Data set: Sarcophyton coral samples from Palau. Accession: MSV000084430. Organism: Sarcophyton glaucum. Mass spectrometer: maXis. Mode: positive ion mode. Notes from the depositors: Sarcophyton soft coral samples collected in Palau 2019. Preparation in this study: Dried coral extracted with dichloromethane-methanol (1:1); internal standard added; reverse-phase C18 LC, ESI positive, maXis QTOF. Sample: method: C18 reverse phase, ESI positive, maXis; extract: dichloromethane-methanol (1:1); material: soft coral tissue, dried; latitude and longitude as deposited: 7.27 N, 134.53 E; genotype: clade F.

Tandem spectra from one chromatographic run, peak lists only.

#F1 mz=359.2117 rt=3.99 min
|Product m/z|int|
|:-:|:-:|
|105.0387|49|
|119.0566|40|
|131.0577|52|
|133.0741|37|
|143.0595|63|
|145.0752|63|
|147.0908|35|
|155.0610|58|
|157.0765|77|
|159.0930|52|
|169.0780|75|
|171.0936|50|
|181.0790|58|
|183.0947|65|
|185.1109|39|
|195.0959|58|
|197.1119|100|
|207.0972|30|
|209.1131|50|
|221.1138|33|
|223.1294|34|
|251.1627|33|

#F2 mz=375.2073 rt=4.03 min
|Product m/z|int|
|:-:|:-:|
|105.0392|42|
|107.0550|31|
|109.0708|28|
|131.0578|36|
|133.0738|36|
|135.0536|48|
|143.0592|43|
|145.0751|64|
|149.0697|35|
|151.0500|95|
|157.0767|58|
|159.0927|49|
|165.0680|41|
|169.0772|30|
|171.0949|35|
|173.0730|37|
|183.0944|51|
|197.1132|31|
|315.1840|37|
|373.1913|100|
|373.2212|45|
|375.2072|38|

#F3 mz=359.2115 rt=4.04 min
|Product m/z|int|
|:-:|:-:|
|105.0394|73|
|119.0565|69|
|131.0577|89|
|133.0738|73|
|143.0593|85|
|145.0757|85|
|147.0914|47|
|155.0607|83|
|157.0766|100|
|159.0921|66|
|169.0781|98|
|171.0939|79|
|181.0791|95|
|183.0949|89|
|185.1107|49|
|195.0959|97|
|197.1117|96|
|209.1127|77|
|211.1283|44|
|251.1630|65|
|253.1790|53|
|359.2102|64|

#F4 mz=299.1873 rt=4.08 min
|Product m/z|int|
|:-:|:-:|
|105.0390|59|
|119.0564|71|
|131.0581|84|
|133.0742|79|
|143.0595|66|
|145.0751|89|
|155.0604|63|
|157.0769|97|
|159.0558|51|
|159.0926|82|
|169.0779|80|
|171.0934|74|
|173.0734|52|
|183.0950|100|
|185.1108|47|
|187.0905|46|
|197.1125|91|
|211.1287|61|
|215.1236|52|
|253.1787|82|
|281.1757|48|
|299.1878|93|

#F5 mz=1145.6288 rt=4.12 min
|Product m/z|int|
|:-:|:-:|
|394.1826|3|
|397.1918|100|
|397.4542|2|
|397.7579|2|
|398.1943|60|
|399.1972|10|
|581.2937|23|
|581.7954|17|
|582.2969|7|
|582.7977|2|

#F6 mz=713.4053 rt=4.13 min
|Product m/z|int|
|:-:|:-:|
|337.1814|3|
|339.1826|100|
|340.1859|22|
|341.1939|5|
|343.2143|3|
|397.1910|43|
|398.1942|10|
|399.2051|8|

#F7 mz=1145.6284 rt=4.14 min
|Product m/z|int|
|:-:|:-:|
|397.1910|100|
|398.1945|25|
|399.1975|4|
|485.2839|10|
|486.2856|2|
|687.3874|3|

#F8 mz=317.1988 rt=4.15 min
|Product m/z|int|
|:-:|:-:|
|93.0375|54|
|105.0388|91|
|107.0547|74|
|119.0566|80|
|121.0728|47|
|131.0577|64|
|133.0736|82|
|143.0594|59|
|145.0752|100|
|147.0914|74|
|155.0605|59|
|157.0762|81|
|159.0926|71|
|169.0780|79|
|171.0938|59|
|183.0949|79|
|197.1119|71|
|199.1275|47|
|211.1298|50|
|215.1238|44|
|253.1799|58|
|299.1880|52|

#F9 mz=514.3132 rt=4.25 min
|Product m/z|int|
|:-:|:-:|
|135.0905|2|
|152.0425|3|
|166.0601|2|
|179.1181|2|
|291.2514|4|
|293.1958|3|
|320.1520|7|
|350.2679|2|
|379.2729|6|
|388.2777|3|
|390.2897|38|
|391.2942|10|
|434.3166|6|
|450.3136|80|
|451.3169|20|
|452.2749|4|
|452.3202|4|
|454.2914|16|
|455.2947|5|
|499.2892|2|
|512.3030|3|
|514.3138|100|

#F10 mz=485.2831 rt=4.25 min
|Product m/z|int|
|:-:|:-:|
|104.0763|2|
|107.0553|4|
|109.0708|3|
|119.0563|2|
|121.0722|3|
|133.0745|3|
|135.0899|7|
|137.0328|49|
|147.0910|3|
|149.0348|3|
|149.1076|3|
|161.1090|3|
|175.0528|8|
|175.1252|2|
|177.0684|2|
|189.0695|4|
|201.0707|3|
|203.0867|2|
|215.0880|2|
|217.1754|2|
|483.2671|4|
|485.2832|100|

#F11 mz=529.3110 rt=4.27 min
|Product m/z|int|
|:-:|:-:|
|137.0326|2|
|234.1098|1|
|243.1158|1|
|347.1789|1|
|451.2764|1|
|467.2430|1|
|469.2875|35|
|470.2913|10|
|471.2950|2|
|485.2531|3|
|486.2572|1|
|529.3108|100|

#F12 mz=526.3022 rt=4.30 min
|Product m/z|int|
|:-:|:-:|
|135.0902|2|
|137.0332|9|
|234.1103|3|
|243.1159|7|
|252.1217|5|
|273.1275|2|
|347.1797|3|
|349.1954|2|
|451.2758|3|
|465.2567|6|
|466.2747|4|
|467.2495|4|
|469.2883|100|
|470.2921|18|
|485.2538|19|
|486.2572|5|
|503.2654|3|

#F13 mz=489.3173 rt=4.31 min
|Product m/z|int|
|:-:|:-:|
|93.0371|5|
|95.0535|4|
|107.0550|10|
|109.0706|5|
|119.0566|5|
|121.0721|6|
|123.0883|4|
|133.0739|5|
|135.0896|15|
|137.0330|100|
|138.0365|9|
|147.0910|5|
|149.0338|6|
|149.1071|5|
|161.1082|6|
|175.0527|14|
|175.1254|4|
|177.0683|5|
|189.0699|7|
|201.0708|4|
|203.0867|4|
|215.0874|4|

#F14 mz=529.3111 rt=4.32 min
|Product m/z|int|
|:-:|:-:|
|137.0331|1|
|349.1927|1|
|451.2757|1|
|466.2651|1|
|467.2699|2|
|469.2878|35|
|470.2918|11|
|471.2950|2|
|485.2534|1|
|526.2823|4|
|527.2926|5|
|529.3110|100|

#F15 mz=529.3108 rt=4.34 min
|Product m/z|int|
|:-:|:-:|
|451.2769|1|
|467.2719|1|
|469.2880|25|
|470.2917|7|
|471.2926|1|
|511.3012|2|
|527.2950|3|
|529.3108|100|

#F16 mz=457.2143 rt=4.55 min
|Product m/z|int|
|:-:|:-:|
|93.0376|5|
|105.0389|4|
|117.0392|4|
|131.0581|4|
|133.0744|5|
|157.0758|6|
|161.0704|4|
|163.0515|6|
|169.0776|4|
|175.0892|5|
|207.0825|6|
|293.1781|4|
|337.1662|76|
|338.1686|18|
|339.1794|5|
|353.1971|5|
|395.1721|4|
|397.1902|100|
|398.1937|27|
|399.2047|9|
|455.2085|4|
|457.2145|86|

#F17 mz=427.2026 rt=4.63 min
|Product m/z|int|
|:-:|:-:|
|105.0387|3|
|107.0554|3|
|119.0559|4|
|131.0580|3|
|133.0733|5|
|137.0314|4|
|143.0603|3|
|145.0763|2|
|157.0775|3|
|159.0923|5|
|183.0938|3|
|203.0857|3|
|211.1286|4|
|239.1635|4|
|267.1606|3|
|281.2117|3|
|367.1783|100|
|368.1817|21|
|369.1938|25|
|370.2024|3|
|371.2101|4|
|427.2027|51|

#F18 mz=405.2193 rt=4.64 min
|Product m/z|int|
|:-:|:-:|
|105.0391|38|
|107.0544|41|
|131.0581|38|
|133.0740|39|
|143.0595|37|
|145.0753|61|
|157.0762|47|
|159.0925|55|
|161.0716|36|
|169.0785|67|
|171.0937|47|
|173.0731|30|
|183.0948|52|
|197.1115|40|
|211.1285|76|
|239.1265|33|
|239.1622|97|
|249.1479|36|
|267.1594|100|
|285.1699|64|
|313.1700|42|
|403.2378|86|

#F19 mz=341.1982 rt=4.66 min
|Product m/z|int|
|:-:|:-:|
|105.0392|2|
|107.0549|2|
|117.0413|2|
|119.0558|3|
|121.0728|2|
|131.0573|2|
|133.0751|1|
|135.0912|1|
|143.0592|1|
|145.0742|4|
|147.0905|2|
|155.0604|1|
|157.0778|2|
|171.0969|2|
|183.0928|2|
|185.1115|1|
|197.1126|2|
|201.1061|1|
|323.1818|2|
|325.2008|2|
|339.1827|6|
|341.1978|100|

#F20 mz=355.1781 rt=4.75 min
|Product m/z|int|
|:-:|:-:|
|93.0370|7|
|105.0402|9|
|107.0550|8|
|119.0567|9|
|143.0578|7|
|145.0753|13|
|155.0620|8|
|157.0771|10|
|159.0556|7|
|159.0923|8|
|169.0793|9|
|171.0934|10|
|181.0786|12|
|183.0948|9|
|185.1109|7|
|195.0969|15|
|203.0853|8|
|209.1129|12|
|251.1639|10|
|297.1703|9|
|339.1814|8|
|355.1773|100|

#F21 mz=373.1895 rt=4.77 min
|Product m/z|int|
|:-:|:-:|
|105.0387|26|
|107.0545|21|
|119.0563|37|
|129.0423|20|
|131.0577|31|
|133.0739|41|
|143.0594|36|
|145.0754|43|
|147.0905|19|
|155.0599|21|
|157.0771|31|
|159.0927|27|
|169.0789|27|
|171.0938|28|
|181.0788|28|
|183.0952|30|
|195.0956|31|
|197.1116|25|
|209.1138|29|
|251.1636|20|
|371.2095|58|
|373.1901|100|

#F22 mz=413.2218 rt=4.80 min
|Product m/z|int|
|:-:|:-:|
|107.0546|2|
|119.0560|3|
|145.0759|2|
|157.0764|4|
|197.1119|4|
|215.1257|2|
|309.1699|5|
|321.1711|3|
|335.1507|4|
|353.1624|100|
|354.1662|24|
|355.1703|3|
|381.1952|4|
|413.2183|84|

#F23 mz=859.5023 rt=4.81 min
|Product m/z|int|
|:-:|:-:|
|361.2245|2|
|399.2057|1|
|413.1900|2|
|457.2198|1|
|467.2702|9|
|468.2736|2|
|473.2454|1|
|483.2701|1|
|511.2885|2|
|512.2932|1|
|525.2792|1|
|526.2875|1|
|527.2958|2|
|541.2739|2|
|543.2902|22|
|544.2939|8|
|545.2967|2|
|799.4844|1|
|841.4948|2|
|842.4956|1|
|857.4885|4|
|859.5029|100|

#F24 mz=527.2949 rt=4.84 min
|Product m/z|int|
|:-:|:-:|
|233.1021|1|
|242.1078|2|
|347.1793|2|
|467.2723|36|
|468.2755|11|
|469.2785|2|
|527.2953|100|

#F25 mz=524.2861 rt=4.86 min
|Product m/z|int|
|:-:|:-:|
|137.0328|3|
|233.1018|7|
|242.1081|15|
|251.1137|4|
|272.1201|4|
|347.1791|16|
|348.1829|4|
|464.2632|4|
|464.7651|2|
|467.2724|100|
|468.2759|18|

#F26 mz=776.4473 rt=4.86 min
|Product m/z|int|
|:-:|:-:|
|137.0329|5|
|242.1078|15|
|251.1138|8|
|272.1206|18|
|281.1259|12|
|347.1794|26|
|348.1833|6|
|455.2579|7|
|455.7604|5|
|464.2635|29|
|464.7657|18|
|465.2657|6|
|485.2590|5|
|494.2752|36|
|494.7772|24|
|495.2787|9|
|524.2865|100|
|524.7880|69|
|525.2899|25|
|525.7908|6|
|543.2612|15|
|544.2654|5|

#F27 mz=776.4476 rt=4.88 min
|Product m/z|int|
|:-:|:-:|
|242.1084|21|
|251.1138|11|
|272.1201|23|
|281.1264|16|
|347.1801|38|
|348.1831|8|
|367.1787|13|
|369.1951|9|
|373.2261|15|
|427.2023|100|
|428.2057|22|
|455.2584|10|
|464.2632|34|
|464.7647|24|
|465.2675|9|
|494.2744|38|
|494.7777|24|
|495.2784|9|
|524.2861|95|
|524.7878|62|
|525.2894|25|
|543.2607|19|

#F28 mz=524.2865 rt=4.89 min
|Product m/z|int|
|:-:|:-:|
|137.0333|3|
|233.1019|4|
|242.1081|8|
|251.1135|3|
|347.1796|8|
|467.2725|100|
|468.2758|18|

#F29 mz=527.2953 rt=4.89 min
|Product m/z|int|
|:-:|:-:|
|242.1084|1|
|347.1792|1|
|467.2722|35|
|468.2754|11|
|469.2786|2|
|525.2780|1|
|527.2954|100|

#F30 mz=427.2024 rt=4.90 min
|Product m/z|int|
|:-:|:-:|
|105.0390|2|
|107.0550|3|
|119.0567|2|
|131.0590|3|
|133.0735|3|
|145.0752|3|
|147.0906|3|
|157.0773|2|
|159.0923|3|
|171.0943|2|
|183.0950|3|
|203.0852|2|
|211.1283|3|
|239.1631|3|
|267.1585|2|
|367.1787|100|
|368.1824|20|
|369.1924|11|
|427.2025|63|
